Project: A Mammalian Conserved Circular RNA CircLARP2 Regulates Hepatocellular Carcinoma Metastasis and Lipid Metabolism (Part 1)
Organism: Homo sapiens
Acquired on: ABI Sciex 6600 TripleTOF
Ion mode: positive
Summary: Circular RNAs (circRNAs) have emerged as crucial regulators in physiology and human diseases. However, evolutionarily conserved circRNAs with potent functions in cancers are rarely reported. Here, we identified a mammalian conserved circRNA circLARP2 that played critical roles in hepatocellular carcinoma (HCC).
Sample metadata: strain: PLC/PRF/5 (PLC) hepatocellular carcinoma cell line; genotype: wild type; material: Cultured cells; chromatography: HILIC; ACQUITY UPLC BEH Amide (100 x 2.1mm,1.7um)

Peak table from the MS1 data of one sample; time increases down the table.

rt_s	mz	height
1041	340.2920	2.4e6
1041	1475.0642	2.1e6
1041	839.7437	1.8e6
1042	921.7296	6.7e6
1042	970.8781	5.5e6
1042	958.8207	3.3e6
1042	1435.0389	3.1e6
1042	1406.0072	2.1e6
1042	1456.0185	2.0e6
1042	573.4867	9.0e6
1042	894.7919	5.1e6
1042	804.7415	4.5e6
1042	830.7576	4.1e6
1042	611.5375	2.7e6
1042	1449.0469	2.5e6
1042	632.5685	2.2e6
1042	279.2312	1.9e6
1043	627.5333	2.1e7
1043	742.6481	1.9e7
1043	566.5200	4.1e6
1043	1101.9255	2.0e6
1044	1053.9278	2.9e7
1044	931.7702	1.5e7
1044	747.6040	7.3e6
1044	955.7715	5.7e6
1044	910.7977	4.0e6
1044	1002.8463	4.0e6
1044	990.8464	2.6e6
1044	637.5520	2.2e6
1044	947.7423	2.2e6
1044	786.5987	2.1e6
1045	946.8770	8.9e6
1045	883.7159	6.8e6
1045	984.8355	4.6e6
1045	721.5877	4.3e6
1045	811.7141	3.4e6
1045	835.7913	3.3e6
1045	609.5236	2.6e6
1045	809.7749	2.6e6
1045	1447.0333	2.5e6
